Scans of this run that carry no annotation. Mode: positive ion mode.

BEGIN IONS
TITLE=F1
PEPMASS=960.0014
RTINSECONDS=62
827.6033 98
831.9717 86
851.1152 93
887.5516 100
943.9929 81
END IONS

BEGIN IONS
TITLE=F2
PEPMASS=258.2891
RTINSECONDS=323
110.9900 69
112.0829 61
132.1032 61
170.0112 60
217.0175 75
217.0703 63
240.2682 63
246.0401 59
256.2612 100
256.3026 64
END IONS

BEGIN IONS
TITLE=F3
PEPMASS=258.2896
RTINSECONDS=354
161.0605 57
163.1483 93
178.9427 44
179.9157 40
182.1193 40
200.9187 41
214.9233 51
214.9729 54
256.2579 62
256.2999 100
END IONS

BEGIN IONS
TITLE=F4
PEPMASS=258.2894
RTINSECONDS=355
157.0846 59
162.0241 53
189.0841 57
198.9264 56
201.9524 67
239.1033 59
240.0674 65
242.1099 74
243.1825 85
256.2596 100
END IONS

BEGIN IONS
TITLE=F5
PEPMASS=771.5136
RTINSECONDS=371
158.9636 59
172.0595 62
226.9479 100
270.9845 63
291.2211 64
363.8860 58
676.3332 70
702.7169 60
767.5336 94
769.5453 60
END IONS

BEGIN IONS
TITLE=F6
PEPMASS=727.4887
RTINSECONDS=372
183.1037 60
226.9529 100
227.1268 75
232.0903 63
381.1114 59
414.2664 59
507.2784 61
550.9216 55
557.1188 59
655.6774 72
END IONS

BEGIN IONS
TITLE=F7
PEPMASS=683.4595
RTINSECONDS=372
128.9565 81
192.1065 70
199.0866 77
206.0571 77
272.9471 70
273.1378 72
438.1677 100
597.3273 80
628.8325 72
678.7627 86
END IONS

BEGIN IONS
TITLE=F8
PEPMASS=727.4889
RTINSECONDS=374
213.1097 97
270.9746 92
271.1483 73
307.9183 77
315.1718 83
515.9434 85
570.8669 73
642.9238 77
695.2403 78
724.5025 100
END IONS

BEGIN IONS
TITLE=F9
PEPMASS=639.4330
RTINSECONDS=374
99.0517 88
259.1044 89
304.9362 100
324.8333 79
422.8694 82
552.7027 89
561.6750 81
628.9223 89
631.1652 79
637.4789 79
END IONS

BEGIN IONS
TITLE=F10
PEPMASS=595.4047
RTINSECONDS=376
171.0625 71
214.1131 69
271.1515 68
328.3470 73
419.1942 74
442.8206 68
459.8071 71
517.2053 68
552.8243 68
592.4318 100
END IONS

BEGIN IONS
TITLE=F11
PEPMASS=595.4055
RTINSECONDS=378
186.0968 67
259.1071 73
419.1899 100
451.8360 76
480.1520 64
494.2963 65
509.2759 94
510.2760 61
593.2007 64
593.3655 94
END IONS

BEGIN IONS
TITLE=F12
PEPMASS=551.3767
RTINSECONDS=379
173.0267 79
188.0622 87
250.9433 79
343.9150 77
404.0258 77
467.3139 79
490.8559 80
526.9805 84
527.5072 100
549.3111 85
END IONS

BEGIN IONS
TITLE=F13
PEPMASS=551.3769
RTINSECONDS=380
142.0579 29
158.9661 30
171.0597 53
183.0998 33
213.1126 40
243.1208 32
465.2444 100
527.0001 41
528.9893 39
531.9962 39
END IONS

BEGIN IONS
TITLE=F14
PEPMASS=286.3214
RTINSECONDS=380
182.9962 73
189.1226 54
207.1698 49
220.9385 100
226.2189 45
228.8968 44
246.8868 44
253.1202 58
284.2984 58
284.3298 94
END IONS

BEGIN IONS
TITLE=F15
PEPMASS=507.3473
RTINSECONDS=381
139.0755 100
155.0685 96
166.0899 91
239.8828 93
260.9432 87
306.8960 98
312.1970 98
381.1891 82
467.7960 91
468.7951 93
END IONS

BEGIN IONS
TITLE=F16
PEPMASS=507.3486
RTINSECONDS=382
172.0908 100
200.1004 86
216.1008 78
244.1272 77
307.2796 70
382.2545 70
421.2236 95
433.2451 64
456.8759 66
504.8384 71
END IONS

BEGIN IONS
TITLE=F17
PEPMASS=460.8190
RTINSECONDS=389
129.9867 64
147.0850 91
165.1472 75
218.0740 64
226.9496 64
278.9137 70
380.8703 86
419.1859 100
442.3479 84
452.7883 69
END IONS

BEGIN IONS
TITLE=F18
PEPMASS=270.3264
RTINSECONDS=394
107.0463 74
127.0786 81
146.0660 100
185.0479 75
213.0952 68
246.9119 96
247.0996 92
END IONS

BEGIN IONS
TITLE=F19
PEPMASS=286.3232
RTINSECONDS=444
103.0745 51
134.0196 58
220.0292 67
220.9291 71
240.0052 55
240.2303 47
243.2285 44
268.2975 56
284.3005 100
284.3294 48
END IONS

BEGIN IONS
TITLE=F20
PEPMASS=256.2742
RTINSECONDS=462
111.1196 86
113.0960 95
127.0735 83
152.0199 85
153.1014 80
167.1501 98
193.0502 88
194.9767 78
247.9250 90
253.2490 100
END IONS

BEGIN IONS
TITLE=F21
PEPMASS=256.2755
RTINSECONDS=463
133.0834 67
149.1309 89
158.1609 89
167.9202 67
168.9663 85
191.9402 76
238.2570 72
239.1354 100
END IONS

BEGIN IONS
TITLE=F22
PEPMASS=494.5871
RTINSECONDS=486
215.1238 51
270.3198 73
272.9457 50
288.9242 66
291.0465 54
302.9122 60
350.1636 54
350.9013 52
356.9139 100
491.3038 65
END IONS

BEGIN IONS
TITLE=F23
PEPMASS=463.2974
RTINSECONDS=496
171.0655 31
226.9967 38
227.1946 30
263.1067 33
270.3185 32
326.0632 25
461.2483 28
461.3098 33
463.2973 100
END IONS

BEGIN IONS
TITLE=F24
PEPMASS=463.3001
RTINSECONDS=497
208.0690 29
220.9359 22
243.2870 25
270.2136 25
296.8740 23
361.2427 35
390.7263 29
431.2773 29
453.2859 25
463.2939 100
END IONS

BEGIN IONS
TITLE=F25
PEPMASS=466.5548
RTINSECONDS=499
203.1636 46
255.2730 46
296.3289 59
329.1859 61
375.8784 66
407.9250 48
463.2764 100
463.7805 54
464.2915 55
464.4932 51
END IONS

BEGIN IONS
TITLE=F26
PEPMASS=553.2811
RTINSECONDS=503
153.0963 37
226.9502 54
261.1219 33
283.1660 45
375.7282 35
419.1925 58
420.1928 34
462.8052 33
487.9036 34
551.3527 100
END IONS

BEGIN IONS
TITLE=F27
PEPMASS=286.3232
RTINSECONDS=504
156.8869 47
184.1653 43
227.0835 51
236.0869 46
246.9323 51
260.9643 45
268.3000 100
269.3029 46
270.2889 43
284.2949 90
END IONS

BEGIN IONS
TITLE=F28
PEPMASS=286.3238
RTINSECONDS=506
182.1641 53
204.1777 54
204.9975 62
220.9318 60
228.8895 53
240.1497 84
240.9120 63
268.2959 100
284.2985 62
284.3329 85
END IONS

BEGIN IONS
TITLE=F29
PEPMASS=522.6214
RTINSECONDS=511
132.0382 36
157.9904 36
184.8868 41
270.3124 100
327.2062 41
378.8316 37
464.2312 39
480.4324 50
498.4921 46
503.4899 39
END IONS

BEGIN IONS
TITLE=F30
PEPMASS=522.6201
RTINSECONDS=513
270.3138 44
271.3203 82
320.8693 45
325.2367 45
503.2938 47
518.3024 45
519.3164 64
520.3218 49
520.5817 100
520.8200 52
END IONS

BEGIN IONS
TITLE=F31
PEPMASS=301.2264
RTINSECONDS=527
93.0674 30
223.2395 32
240.2661 27
258.2505 100
259.1982 29
259.2581 29
263.8712 25
276.2603 42
277.2587 25
299.2093 27
END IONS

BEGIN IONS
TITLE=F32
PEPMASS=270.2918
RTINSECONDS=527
102.0883 90
125.0463 82
156.9662 84
201.0694 94
230.2516 100
240.1581 82
END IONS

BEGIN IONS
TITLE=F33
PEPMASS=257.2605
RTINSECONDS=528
74.0960 68
97.1000 65
101.0582 72
103.0760 76
111.1190 68
127.1447 73
147.8111 74
147.9079 76
149.1375 74
187.1655 100
END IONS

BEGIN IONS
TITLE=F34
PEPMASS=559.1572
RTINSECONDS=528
215.9555 7
225.0749 7
282.0643 8
288.9166 7
296.9141 7
301.2098 100
302.2121 12
492.1442 8
545.3069 10
557.3267 13
END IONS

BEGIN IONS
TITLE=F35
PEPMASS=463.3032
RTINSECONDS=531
185.9948 45
228.9546 32
230.1127 37
269.2224 40
331.2124 31
393.2467 37
394.2419 30
447.1279 37
461.4816 38
463.2981 100
END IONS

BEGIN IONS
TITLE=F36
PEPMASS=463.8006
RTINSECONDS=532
158.9608 77
214.2481 85
222.1437 94
337.1654 100
384.2301 83
END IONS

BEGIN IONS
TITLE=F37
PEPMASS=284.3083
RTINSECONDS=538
116.1100 82
139.0508 100
141.9595 88
142.1253 90
170.1550 94
177.1673 86
200.9396 80
204.9796 86
215.0499 82
227.0407 92
END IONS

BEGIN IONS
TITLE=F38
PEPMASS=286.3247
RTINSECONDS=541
121.1032 27
161.0564 28
171.9846 61
179.8980 36
229.0570 34
243.1388 28
248.2526 28
284.2206 44
284.2955 100
284.3333 31
END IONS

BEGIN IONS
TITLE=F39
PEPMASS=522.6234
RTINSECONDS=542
219.7708 96
265.9632 69
270.3126 100
313.1613 72
318.9067 69
320.8679 69
341.0971 79
439.1549 78
455.2432 72
520.5814 88
END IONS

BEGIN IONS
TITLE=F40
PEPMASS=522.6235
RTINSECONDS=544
77.9424 55
151.0071 49
252.8831 48
270.3242 59
271.3190 53
388.0068 47
508.7843 57
519.5784 59
520.5862 100
521.1082 48
END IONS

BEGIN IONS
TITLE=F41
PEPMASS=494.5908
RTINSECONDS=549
226.9506 90
283.1806 45
288.9206 54
291.2275 47
381.2851 39
381.8177 48
424.3478 100
453.2360 40
463.7783 40
492.5478 69
END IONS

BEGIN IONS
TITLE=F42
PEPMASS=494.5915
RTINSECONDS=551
158.9614 34
172.8647 40
181.0524 32
226.9535 100
371.1220 34
430.1713 42
463.2640 32
463.2940 33
492.4468 32
492.5490 37
END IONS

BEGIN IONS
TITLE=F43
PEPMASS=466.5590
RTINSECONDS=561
240.2588 46
242.2935 50
259.1074 48
295.8987 46
318.1707 58
319.0197 66
399.0756 45
433.2352 59
463.2837 100
464.3089 48
END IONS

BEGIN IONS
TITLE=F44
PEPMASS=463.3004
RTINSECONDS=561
155.1063 94
198.2285 91
199.1008 89
227.9553 79
237.1166 87
242.2897 100
317.0747 79
421.2530 79
423.2568 83
461.3940 77
END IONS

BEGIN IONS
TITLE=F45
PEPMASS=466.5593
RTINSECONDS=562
159.1874 79
242.2845 69
262.9335 63
265.9659 67
394.1810 64
397.2292 70
398.7578 76
431.3279 64
463.3025 100
463.7827 63
END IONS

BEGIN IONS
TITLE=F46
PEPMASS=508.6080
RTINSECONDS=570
155.0690 70
226.9541 67
243.2854 63
265.0289 70
288.9263 100
306.9136 64
436.7970 69
447.8547 79
453.7830 70
474.3121 76
END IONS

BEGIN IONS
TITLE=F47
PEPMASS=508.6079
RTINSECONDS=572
194.9389 60
270.9711 65
301.9237 59
306.8972 57
327.1959 100
423.1628 60
442.8358 57
471.1057 60
498.3603 72
503.2771 60
END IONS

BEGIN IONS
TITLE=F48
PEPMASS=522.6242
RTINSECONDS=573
235.7426 45
252.8856 71
257.9042 55
270.3152 100
271.3182 72
315.1003 44
455.2928 62
519.8129 46
520.3205 82
520.5789 68
END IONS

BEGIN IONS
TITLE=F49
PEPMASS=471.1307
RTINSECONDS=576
116.0512 63
128.1400 32
129.1468 31
172.1148 100
200.9526 29
265.9612 33
395.2004 37
468.5426 85
469.2849 60
469.3830 34
END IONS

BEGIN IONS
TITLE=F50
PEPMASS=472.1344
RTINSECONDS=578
166.0950 80
172.1186 100
174.1121 75
200.9552 80
265.9572 97
286.0303 73
336.9294 83
431.1202 73
469.2987 79
470.2937 77
END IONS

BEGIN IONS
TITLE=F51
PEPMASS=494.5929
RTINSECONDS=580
97.1032 43
158.9654 100
226.9486 46
226.9768 37
327.8705 40
395.1495 36
421.8495 39
489.8052 36
491.7889 40
492.5500 46
END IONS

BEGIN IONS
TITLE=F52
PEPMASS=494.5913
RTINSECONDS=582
226.9521 69
288.9212 73
338.2169 46
362.9266 59
429.0284 45
453.7822 49
455.3138 45
463.3022 51
491.3076 49
492.5498 100
END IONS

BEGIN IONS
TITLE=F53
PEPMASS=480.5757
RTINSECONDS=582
256.2958 74
265.9688 61
270.3207 100
315.1567 68
443.3044 77
472.4018 68
477.3109 79
478.2621 74
END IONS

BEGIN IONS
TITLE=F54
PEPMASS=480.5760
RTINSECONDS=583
158.9640 72
205.0500 78
251.1734 100
257.3038 67
389.7091 62
395.1376 58
411.2528 69
434.3212 73
478.2639 95
478.3205 69
END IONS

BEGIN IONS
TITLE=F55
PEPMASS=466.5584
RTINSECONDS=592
133.9100 53
226.9593 54
242.2883 58
325.2954 56
329.2339 100
398.3364 54
463.2927 96
463.7865 64
464.2875 59
464.7686 52
END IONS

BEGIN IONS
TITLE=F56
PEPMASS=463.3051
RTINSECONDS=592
129.9873 50
214.2500 50
226.9498 58
242.2897 49
289.1221 48
344.1278 52
393.2000 50
396.2262 51
461.1639 55
461.2758 100
END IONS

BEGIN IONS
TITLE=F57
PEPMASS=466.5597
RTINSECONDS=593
106.9645 57
153.0163 47
214.2500 72
226.9498 65
242.2869 52
265.9666 57
443.2319 51
463.2829 54
463.7810 100
464.3017 90
END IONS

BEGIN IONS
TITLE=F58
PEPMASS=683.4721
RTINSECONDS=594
213.1068 77
215.1306 59
226.9525 100
364.8953 70
390.3221 62
524.6245 66
606.9108 59
607.0186 69
637.9694 64
679.5158 55
END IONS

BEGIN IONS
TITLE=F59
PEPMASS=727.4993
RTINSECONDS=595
158.9650 66
169.0889 76
209.1539 69
226.9520 90
252.8754 66
319.9230 69
320.8599 100
321.8659 67
362.9250 98
397.8321 63
END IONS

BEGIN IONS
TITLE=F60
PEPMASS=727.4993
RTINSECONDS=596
226.9481 67
297.2387 59
321.8767 58
348.9884 59
354.2538 100
397.2409 62
521.8114 74
595.2645 75
660.8096 75
705.4586 59
END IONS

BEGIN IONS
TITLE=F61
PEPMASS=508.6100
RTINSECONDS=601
222.0860 69
243.1171 79
256.2952 69
257.2992 76
306.8983 100
306.9227 89
371.1712 71
471.7658 79
475.8073 69
492.5535 74
END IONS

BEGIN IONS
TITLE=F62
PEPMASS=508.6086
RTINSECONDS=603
184.1150 71
242.2801 64
256.3005 100
282.3102 66
286.3537 70
475.4733 74
492.5875 66
505.3380 71
505.4349 64
506.3838 63
END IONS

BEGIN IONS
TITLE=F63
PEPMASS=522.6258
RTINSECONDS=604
184.8844 57
253.1132 39
270.3120 100
271.3199 62
321.1874 35
388.8480 36
396.0750 36
490.3328 46
520.3419 64
520.5808 62
END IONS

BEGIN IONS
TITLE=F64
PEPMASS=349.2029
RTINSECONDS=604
154.0517 76
156.9852 55
301.0934 47
315.3048 47
318.1595 62
334.3045 62
347.1167 100
347.1664 36
347.2988 50
347.3614 51
END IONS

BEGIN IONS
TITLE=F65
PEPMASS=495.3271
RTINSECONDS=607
226.9530 100
228.9534 24
268.9202 26
362.9269 35
425.5064 25
452.5402 24
484.5416 25
489.7730 25
492.5374 52
493.5513 39
END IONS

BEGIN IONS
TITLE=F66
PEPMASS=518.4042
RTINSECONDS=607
226.9493 20
247.2520 19
270.3148 47
303.8065 17
305.1310 62
361.1959 100
418.2559 21
451.3712 26
473.3139 90
474.3249 31
END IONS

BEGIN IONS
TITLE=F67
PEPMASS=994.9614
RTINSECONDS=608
226.9502 16
293.8851 4
310.9029 4
518.4879 5
522.5940 100
523.5944 58
524.6036 7
672.7510 4
702.8746 5
864.7499 5
END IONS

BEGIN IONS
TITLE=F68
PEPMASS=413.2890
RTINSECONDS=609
109.1009 72
167.0350 61
267.2667 65
289.0810 74
301.1351 100
302.1474 70
371.1672 59
411.2641 81
411.3085 58
411.3367 61
END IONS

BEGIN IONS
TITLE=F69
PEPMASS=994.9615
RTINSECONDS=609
158.9651 7
226.9517 10
242.9247 7
362.9319 6
430.9114 13
522.5948 100
523.6020 34
524.6104 13
792.8441 6
893.8081 7
END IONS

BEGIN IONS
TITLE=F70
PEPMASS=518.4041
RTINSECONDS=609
226.9543 46
249.0609 27
270.3171 39
305.1334 55
361.1930 69
417.2655 39
451.3758 74
452.3835 36
473.3183 100
474.3195 33
END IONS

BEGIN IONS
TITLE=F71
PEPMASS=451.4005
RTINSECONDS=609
317.9322 33
334.2062 33
372.1686 32
408.8540 30
412.8032 35
413.2669 100
413.3480 36
419.2612 38
448.8394 33
449.2683 33
END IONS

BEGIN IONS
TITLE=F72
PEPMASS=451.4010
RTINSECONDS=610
130.1233 38
228.2295 48
311.1804 35
314.8456 35
315.8917 63
413.2632 100
414.2739 42
419.2388 87
431.8355 42
448.1314 35
END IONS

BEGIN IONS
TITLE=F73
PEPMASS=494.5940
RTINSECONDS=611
132.9878 32
158.9611 32
220.1446 31
226.9498 100
292.1546 36
457.2941 32
471.7931 38
477.2014 32
492.5487 82
492.5913 32
END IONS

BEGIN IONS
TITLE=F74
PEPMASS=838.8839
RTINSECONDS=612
158.9636 18
226.9516 100
293.0908 12
362.9306 20
430.9176 22
498.8633 14
498.9042 17
566.8882 21
702.8713 15
770.8510 13
END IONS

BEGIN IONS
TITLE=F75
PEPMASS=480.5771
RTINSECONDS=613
224.1401 49
228.2886 66
230.2442 45
233.9217 46
256.3084 59
270.1489 54
292.7776 57
345.2283 56
441.2915 100
469.3742 46
END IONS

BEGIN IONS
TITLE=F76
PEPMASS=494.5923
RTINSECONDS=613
158.9618 64
226.9516 100
270.3321 46
283.1751 40
288.9277 42
289.8091 42
325.1335 42
437.2451 65
471.7875 44
492.5410 91
END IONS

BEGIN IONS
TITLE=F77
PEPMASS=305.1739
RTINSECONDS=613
121.0128 69
174.9061 54
200.8510 60
244.1173 70
245.8741 56
257.2619 51
303.1014 100
303.1463 69
303.2382 54
END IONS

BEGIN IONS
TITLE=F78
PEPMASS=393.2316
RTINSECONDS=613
122.0308 70
147.1167 48
149.0233 100
167.0325 47
194.9524 48
311.2963 64
346.8016 46
362.6819 53
375.2118 47
391.2104 59
END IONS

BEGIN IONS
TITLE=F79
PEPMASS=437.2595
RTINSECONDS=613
150.1396 96
235.1441 100
237.0335 92
252.8853 98
300.9622 85
303.1758 100
393.2049 90
408.4400 85
435.2209 92
435.3372 85
END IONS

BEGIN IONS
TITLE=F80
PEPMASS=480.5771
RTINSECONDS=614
153.8716 51
163.1105 49
227.9611 48
242.2816 100
256.3032 48
258.2301 51
441.3048 48
474.8055 80
477.2239 51
477.2717 57
END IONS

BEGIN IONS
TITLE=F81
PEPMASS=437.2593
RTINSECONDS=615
165.0197 100
184.8883 74
227.9581 62
320.8596 69
337.1234 57
373.1640 74
374.1180 80
399.2025 71
423.3137 67
435.2907 89
END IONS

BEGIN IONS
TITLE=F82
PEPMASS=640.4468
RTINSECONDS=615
158.9688 79
184.8936 67
471.1051 67
507.1367 100
569.2994 83
570.3312 67
607.8716 63
614.4248 73
637.4062 88
638.4335 67
END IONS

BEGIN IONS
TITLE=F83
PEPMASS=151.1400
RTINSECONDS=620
105.0587 12
107.0795 6
120.0809 21
121.0806 5
124.1103 6
132.1011 5
134.0133 6
134.0971 29
135.1042 100
136.1072 11
END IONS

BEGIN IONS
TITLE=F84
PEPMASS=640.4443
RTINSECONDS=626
226.9540 47
255.2307 28
283.2651 100
371.1624 26
371.9685 28
437.9271 28
498.9023 37
554.3462 34
568.9144 28
570.3392 28
END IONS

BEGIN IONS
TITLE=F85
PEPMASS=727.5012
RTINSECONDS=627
158.9619 100
213.9464 55
252.9196 65
278.2083 59
309.2799 61
325.0610 56
329.2400 65
429.2827 59
474.9298 61
657.3640 57
END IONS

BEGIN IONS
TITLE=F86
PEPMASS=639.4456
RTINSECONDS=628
226.9549 83
255.2318 90
283.2661 80
339.1530 62
362.9254 75
371.1546 80
430.9126 86
569.3069 79
636.4393 89
637.4739 100
END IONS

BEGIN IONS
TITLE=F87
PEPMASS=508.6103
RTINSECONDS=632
199.1030 57
226.9548 55
256.2697 57
256.2987 86
271.3175 99
372.8250 57
437.2213 66
438.2574 81
441.2986 100
443.3076 56
END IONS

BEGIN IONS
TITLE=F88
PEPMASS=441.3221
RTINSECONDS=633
199.0918 71
199.1255 70
259.1001 100
315.0994 70
341.1172 68
396.2765 75
438.2337 92
439.2411 89
439.2718 73
439.5070 63
END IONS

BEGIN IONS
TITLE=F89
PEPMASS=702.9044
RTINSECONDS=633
158.9665 50
226.9511 100
227.9560 14
261.1157 10
362.9242 38
430.9148 67
431.9196 18
498.8990 36
699.4517 16
701.3962 13
END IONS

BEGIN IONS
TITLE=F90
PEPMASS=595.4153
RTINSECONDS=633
184.8879 46
226.9511 99
295.9457 45
349.2439 47
435.8183 47
494.8107 52
509.2816 47
525.2913 100
548.2625 47
592.4644 48
END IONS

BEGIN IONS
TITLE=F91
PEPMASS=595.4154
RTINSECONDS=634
90.9953 36
184.8885 100
226.9501 51
294.9298 40
362.9267 49
375.8938 37
525.2808 93
527.2884 56
547.2798 41
566.3495 44
END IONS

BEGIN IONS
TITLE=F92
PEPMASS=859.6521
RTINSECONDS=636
158.9634 8
220.9453 5
226.9524 10
315.1486 7
362.9304 6
441.2957 100
442.3007 31
443.3056 7
522.5948 24
787.8303 5
END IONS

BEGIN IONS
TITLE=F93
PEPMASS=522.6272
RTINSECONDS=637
158.9686 23
184.8857 32
252.8712 34
268.3016 43
270.3146 100
320.8546 24
320.8771 37
388.8503 42
508.6742 26
520.5792 52
END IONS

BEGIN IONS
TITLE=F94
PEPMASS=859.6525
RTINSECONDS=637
226.9554 7
386.8534 3
441.2963 100
442.3005 27
443.3047 8
522.5959 7
END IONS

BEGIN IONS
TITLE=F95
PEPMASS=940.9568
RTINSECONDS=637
158.9618 5
226.9529 24
326.9586 7
362.9212 5
430.9177 6
520.5837 8
522.5958 100
523.5988 40
524.6014 12
566.8973 5
END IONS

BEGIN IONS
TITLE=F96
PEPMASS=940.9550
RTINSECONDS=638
226.9505 23
362.9256 6
391.2145 5
430.9041 8
522.5958 100
523.5989 39
524.6025 9
525.4135 6
760.4351 6
770.8558 7
END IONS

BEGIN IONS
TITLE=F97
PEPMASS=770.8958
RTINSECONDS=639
158.9646 20
226.9515 100
294.9368 22
362.9266 37
430.9128 22
441.2907 14
498.8960 38
566.8850 34
634.8770 15
702.8539 13
END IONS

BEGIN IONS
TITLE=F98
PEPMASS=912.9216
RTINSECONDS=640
158.9598 15
226.9532 13
362.9203 17
430.9153 13
441.2849 15
491.5318 16
494.5656 100
495.5661 30
496.5761 19
498.9016 16
END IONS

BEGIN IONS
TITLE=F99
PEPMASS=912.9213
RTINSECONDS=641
129.9824 6
200.9607 7
226.9525 5
420.8148 6
456.8484 5
492.5413 6
494.5630 100
495.5678 24
522.5970 11
774.9137 5
END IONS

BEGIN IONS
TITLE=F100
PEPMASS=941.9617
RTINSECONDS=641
226.9504 29
362.9312 5
441.2935 7
520.5867 5
521.5901 5
522.5933 100
523.5997 41
524.6041 10
525.6215 5
566.8986 5
END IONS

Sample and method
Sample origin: Cyanobacteria
MS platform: maXis
Preparation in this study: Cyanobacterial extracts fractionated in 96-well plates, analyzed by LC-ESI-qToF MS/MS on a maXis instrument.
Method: LC-ESI-qToF MS/MS, maXis
Study: Cyanobacteria
